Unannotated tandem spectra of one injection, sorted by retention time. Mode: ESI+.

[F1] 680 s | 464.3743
# mz	rel. int.
74.0992	1.000
88.1124	0.264
102.1327	0.148
149.0237	0.030
149.0490	0.089
223.0795	0.273
307.1839	0.086
325.9958	0.088
431.0801	0.101
446.3704	0.155
446.3868	0.052
447.1027	0.103
447.3528	0.155
464.3709	0.996

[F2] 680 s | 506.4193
# mz	rel. int.
88.1140	0.200
102.1267	0.138
116.1430	1.000
489.3755	0.094
506.4218	0.178

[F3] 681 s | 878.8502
# mz	rel. int.
85.1062	0.025
184.0858	0.037
551.5211	0.048
551.5469	0.246
563.4983	0.130
563.5305	0.082
565.5643	0.049
577.5517	0.680
579.5364	0.083
579.5680	0.875
591.5306	0.033
591.5468	0.184
591.5706	0.178
593.5508	0.084
593.6005	0.176
605.5519	0.373
605.5908	0.573
607.6139	0.068
619.5877	0.240
619.6060	0.357
621.5953	0.120
852.6207	0.080
861.7783	0.061
861.7982	0.182
861.8554	0.282
878.8483	1.000

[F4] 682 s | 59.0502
# mz	rel. int.
59.0541	0.362
59.0642	1.000
59.3636	0.043

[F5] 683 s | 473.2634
# mz	rel. int.
59.0629	0.134
88.1139	0.014
413.2656	0.395
473.2634	1.000

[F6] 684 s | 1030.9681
# mz	rel. int.
59.0639	0.109
88.1131	0.728
369.3451	1.000
839.4854	0.205
935.5568	0.108
953.5599	0.218
995.6351	0.446
1013.0002	0.338
1013.7820	0.338

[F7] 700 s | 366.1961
# mz	rel. int.
88.1132	0.668
201.0477	0.128
279.0941	1.000
295.2244	0.021
313.2451	0.043
331.2567	0.148
349.2954	0.158

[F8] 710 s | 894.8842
# mz	rel. int.
537.5211	0.041
551.5040	0.055
565.5599	0.045
579.5375	0.093
593.5842	0.367
607.5636	0.037
621.6166	1.000
829.6618	0.022
847.6625	0.032
859.7058	0.059
877.7090	0.030
877.8532	0.128
894.8821	0.690

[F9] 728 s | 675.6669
# mz	rel. int.
133.0867	0.038
177.1533	0.023
199.2013	0.025
267.1256	0.043
287.2528	0.022
323.1764	0.024
324.1852	0.043
360.3501	0.315
382.0759	0.026
490.2464	0.043
527.3013	0.020
528.2886	0.030
528.3140	0.055
529.2404	0.030
545.3178	0.061
546.3065	0.051
552.8866	0.041
555.1854	0.051
555.2453	0.041
576.2184	0.042
602.3578	0.086
614.2381	0.022
615.3885	0.119
615.4192	0.087
616.1915	0.043
640.6251	1.000
657.1484	0.034
658.3520	0.022
658.4208	0.101
658.4661	0.034
658.4941	0.056
673.4643	0.091
675.6658	0.726

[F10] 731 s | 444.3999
# mz	rel. int.
71.0863	0.026
88.1132	0.048
102.1284	0.331
121.1009	0.044
139.1120	0.118
185.1171	0.787
203.1288	0.141
297.2425	0.096
315.2528	0.228
384.3304	0.048
409.3718	0.025
427.3060	0.083
427.3773	1.000
444.3951	0.365

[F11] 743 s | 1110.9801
# mz	rel. int.
369.3520	0.161
429.3735	0.213
663.5696	0.046
725.6074	0.030
1075.9414	0.250
1093.9448	1.000
1110.9780	0.741

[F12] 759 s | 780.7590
# mz	rel. int.
369.3513	1.000
475.3300	0.024
597.4953	0.024
721.4765	0.047
745.6238	0.265
763.6317	0.078
780.7579	0.399

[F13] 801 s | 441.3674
# mz	rel. int.
59.0634	0.050
88.1135	0.390
102.1262	0.039
172.9455	0.011
260.9536	0.028
298.9525	0.067
321.2084	0.109
337.0249	0.064
339.0138	0.016
364.1974	0.116
380.9533	0.279
380.9998	0.068
406.2495	0.017
424.2682	0.036
441.3727	1.000

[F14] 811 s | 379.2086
# mz	rel. int.
88.1173	0.021
102.1292	0.055
149.0227	0.419
154.9324	0.091
172.9437	0.130
196.9372	0.020
196.9500	0.031
198.9606	0.051
214.9535	1.000
232.9626	0.050
250.0868	0.023
256.9643	0.269
257.0016	0.158
258.9489	0.229
258.9666	0.323
274.9749	0.145
275.0122	0.194
276.9396	0.036
276.9686	0.036
276.9807	0.024
282.8698	0.025
300.8881	0.076
318.9719	0.104
319.0028	0.091
319.1457	0.039
362.2472	0.028
362.3045	0.062

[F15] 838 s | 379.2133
# mz	rel. int.
98.9748	0.072
101.0603	0.069
102.1305	0.077
149.0229	0.551
172.9442	0.115
214.9527	1.000
232.0751	0.058
232.9648	0.226
256.1794	0.073
256.9649	0.237
256.9981	0.219
258.9435	0.073
258.9613	0.262
258.9981	0.055
260.9568	0.080
274.9604	0.075
274.9963	0.063
275.0141	0.094
275.0338	0.138
276.9549	0.063
276.9721	0.088
276.9965	0.076
290.9688	0.052
297.0103	0.078
297.1621	0.052
300.8756	0.079
318.9174	0.122
318.9577	0.081
318.9991	0.332
319.1470	0.088
319.1918	0.061
321.0001	0.054
361.2376	0.058
362.3033	0.144
379.2088	0.192

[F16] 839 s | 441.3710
# mz	rel. int.
59.0629	0.085
88.1130	0.511
172.9424	0.073
216.9520	0.063
251.0025	0.054
256.9545	0.055
256.9937	0.082
260.9585	0.076
261.0297	0.082
276.9583	0.106
276.9751	0.057
279.0390	0.156
283.1711	0.057
294.9634	0.131
297.9631	0.059
298.9509	0.103
319.1278	0.091
320.0121	0.061
321.0388	0.137
321.2079	0.229
336.9442	0.109
336.9785	0.125
338.9166	0.110
338.9628	0.125
358.9905	0.145
362.9913	0.113
364.1992	0.097
380.9579	0.365
381.0026	0.166
381.1454	0.066
381.2061	0.066
383.3067	0.300
424.2460	0.105
424.3201	0.070
424.4568	0.158
441.3729	1.000

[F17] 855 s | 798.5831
# mz	rel. int.
149.0235	0.180
167.0332	0.063
261.1472	0.040
279.1579	0.086
391.2842	1.000
798.5899	0.167

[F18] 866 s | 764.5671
# mz	rel. int.
102.1285	0.111
184.0724	0.012
579.5351	0.197
617.1658	0.006
764.5754	1.000

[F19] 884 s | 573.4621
# mz	rel. int.
59.0622	0.284
88.1129	0.046
133.1044	0.016
182.1870	0.047
182.2026	0.021
183.1930	0.059
185.0112	0.014
256.9631	0.028
267.9969	0.017
357.2062	0.020
381.0737	0.020
397.0648	0.028
399.1289	0.028
413.2704	0.053
415.2663	0.085
453.1794	0.129
469.1436	0.034
471.1884	0.038
487.1417	0.023
513.1293	0.031
513.1702	0.043
513.2023	0.055
513.2222	0.031
513.2568	0.031
513.2964	0.031
515.1624	0.016
520.1733	0.024
522.3011	0.036
531.1362	0.024
538.2769	0.024
538.4925	0.084
538.5192	0.024
556.3422	0.016
573.4646	1.000

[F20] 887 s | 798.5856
# mz	rel. int.
113.1326	0.027
149.0234	0.190
167.0338	0.060
261.1465	0.038
279.1581	0.075
391.2834	1.000
408.3097	0.036
798.5896	0.156

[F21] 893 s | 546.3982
# mz	rel. int.
88.1093	0.008
88.1152	0.013
133.0859	0.033
135.0799	0.056
167.9934	0.034
173.0952	0.032
224.0193	0.027
229.0801	0.055
291.2305	0.010
371.2346	0.062
385.2598	0.024
399.2739	0.048
403.2355	0.049
413.2840	0.049
427.3058	0.263
449.3810	0.017
487.2817	0.027
511.4035	0.009
529.3728	0.269
529.4476	0.149
546.4025	1.000

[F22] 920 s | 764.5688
# mz	rel. int.
102.1292	0.111
184.0734	0.015
579.5326	0.186
617.1823	0.017
764.5710	1.000

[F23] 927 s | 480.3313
# mz	rel. int.
88.1131	1.000
89.1168	0.374
90.1207	0.037
102.1287	0.042
223.0631	0.045
281.0522	0.028
372.9764	0.029
445.3643	0.078
463.1235	0.041
463.3805	0.114
480.3309	0.128

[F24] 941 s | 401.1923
# mz	rel. int.
59.0639	0.026
62.9832	0.008
81.0727	0.009
88.1133	0.130
89.1164	0.033
121.0981	0.008
128.9529	0.008
147.1163	0.007
149.0212	0.013
157.0979	0.009
159.1160	0.007
175.1117	0.020
214.9550	0.011
227.0575	0.017
240.2315	0.009
247.2393	0.007
253.1973	0.009
269.1060	0.007
280.9315	0.028
289.0678	0.065
296.9577	0.044
298.9912	0.008
301.1402	0.008
338.9607	0.011
340.9624	0.027
340.9865	0.008
341.0944	0.071
365.3217	0.023
383.3280	0.076
401.1937	1.000

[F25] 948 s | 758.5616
# mz	rel. int.
184.0732	0.208
221.0913	0.005
281.0525	0.033
341.0211	0.014
355.0780	0.016
429.0892	0.014
503.1082	0.038
758.5665	1.000

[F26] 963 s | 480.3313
# mz	rel. int.
88.1132	1.000
89.1163	0.393
90.1198	0.036
102.1287	0.050
223.0658	0.027
281.0515	0.024
297.0816	0.038
372.9698	0.039
445.3665	0.072
463.3791	0.114
480.3302	0.123

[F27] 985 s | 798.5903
# mz	rel. int.
149.0232	0.214
167.0339	0.074
261.1502	0.042
279.1572	0.084
391.2842	1.000
408.3077	0.029
798.5834	0.140

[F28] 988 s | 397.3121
# mz	rel. int.
59.0625	0.073
88.1135	0.237
98.9744	0.063
98.9786	0.104
101.0584	0.084
102.0643	0.064
102.1276	0.350
149.0237	1.000
150.0266	0.695
155.0324	0.314
173.0431	0.442
173.0987	0.055
205.0726	0.120
216.9501	0.371
232.9644	0.337
234.9551	0.193
250.0784	0.100
250.9707	0.133
256.9658	0.993
258.9420	0.169
262.1451	0.238
274.9727	0.348
276.9394	0.664
277.0042	0.140
285.1687	0.426
294.9596	0.415
312.1239	0.074
336.9696	0.366
336.9905	0.154
337.1033	0.212
337.1389	0.154
337.2115	0.077
338.9672	0.271
339.1595	0.232
379.2975	0.613
380.2163	0.921

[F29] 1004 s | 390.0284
# mz	rel. int.
88.1139	0.436
102.1296	0.112
107.9673	0.046
133.1023	0.025
149.0255	0.081
149.0439	0.162
181.0215	0.238
181.0530	0.030
200.0652	0.063
223.0620	0.198
239.0584	0.171
255.0372	0.177
263.2381	0.179
276.8975	0.276
288.0402	0.225
303.9722	0.193
346.0168	0.123
349.0582	0.248
355.0684	0.208
355.2173	0.083
355.2894	1.000
373.1075	0.214
373.1293	0.214
373.2305	0.171
373.2466	0.085
373.3128	0.854

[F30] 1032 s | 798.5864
# mz	rel. int.
149.0229	0.205
167.0341	0.068
261.1467	0.025
279.1599	0.080
391.2830	1.000
408.3121	0.035
798.5861	0.128

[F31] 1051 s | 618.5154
# mz	rel. int.
88.1138	0.200
102.1266	0.009
228.2690	0.171
413.2677	0.032
618.5126	1.000

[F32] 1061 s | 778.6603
# mz	rel. int.
193.0151	0.026
209.0097	0.022
221.0492	0.113
237.0425	0.112
239.0561	0.023
253.0427	0.034
473.3301	0.134
479.2997	0.051
489.3258	0.062
491.3374	0.186
507.3351	0.021
725.6084	0.050
731.6068	0.030
743.6199	1.000
761.6322	0.241
778.6550	0.776

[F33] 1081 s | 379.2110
# mz	rel. int.
149.0250	0.147
154.9326	0.057
172.9434	0.203
196.9407	0.027
198.9049	0.110
198.9626	0.037
214.9529	1.000
216.9543	0.086
220.9379	0.051
232.9640	0.216
249.0768	0.041
256.9648	0.198
257.0061	0.094
257.0209	0.031
258.9398	0.249
258.9608	0.134
258.9835	0.058
274.9713	0.159
275.0096	0.321
276.9553	0.206
276.9832	0.043
279.1024	0.033
317.0227	0.081
318.9694	0.035
318.9841	0.076
319.0323	0.081
319.1590	0.047
335.0709	0.048
344.1761	0.036

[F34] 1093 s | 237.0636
# mz	rel. int.
56.9665	0.046
98.9761	1.000
99.0104	0.047
115.0077	0.029
116.9692	0.103
116.9857	0.103
117.0212	0.023
158.9965	0.571
159.0322	0.353
159.0697	0.039
175.0620	0.036
177.0054	0.189
177.0448	0.118
177.0744	0.021
177.0862	0.021
195.0366	0.139
219.0211	0.060
219.0540	0.083
219.0937	0.043

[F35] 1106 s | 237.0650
# mz	rel. int.
54.9877	0.031
56.9671	0.033
71.9538	0.029
88.1139	0.024
98.9759	1.000
116.9688	0.102
116.9867	0.078
117.0234	0.024
157.0527	0.033
158.9958	0.544
159.0320	0.291
159.0675	0.034
175.0602	0.025
177.0070	0.161
177.0417	0.080
177.0817	0.043
195.0368	0.109
219.0176	0.063
219.0537	0.131
219.0915	0.032

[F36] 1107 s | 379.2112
# mz	rel. int.
112.9220	0.023
149.0226	0.119
154.9314	0.067
172.9420	0.134
196.9422	0.089
198.9593	0.040
214.9534	1.000
232.9637	0.286
250.9734	0.021
256.9646	0.303
256.9990	0.079
257.9687	0.034
258.9585	0.244
261.1494	0.037
274.9762	0.062
275.0099	0.109
276.9544	0.054
276.9704	0.054
293.0139	0.023
318.9665	0.045
319.0038	0.067
319.0228	0.031

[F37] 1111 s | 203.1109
# mz	rel. int.
82.9990	0.547
101.0086	1.000
102.0136	0.048
111.0025	0.066
119.0199	0.197
123.0824	0.035
125.0247	0.050
143.0178	0.185
143.0343	0.026
143.0557	0.388
161.0298	0.096
161.0376	0.029
161.0656	0.343
161.9660	0.031
170.1019	0.031
173.1086	0.029
185.1306	0.053
203.1101	0.110

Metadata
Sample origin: Rattus norvegicus
Study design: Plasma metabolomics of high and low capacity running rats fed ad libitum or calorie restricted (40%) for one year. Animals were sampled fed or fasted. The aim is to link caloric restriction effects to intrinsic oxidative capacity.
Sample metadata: feeding state: Fast; genotype: high capacity runner; treatment: caloric restriction 40%; time: 52 weeks of diet; material: plasma; method: reversed phase LC-QTOF
Project: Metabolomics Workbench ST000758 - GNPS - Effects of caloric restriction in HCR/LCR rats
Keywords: Metabolomics Workbench, ST000758, MS analysis
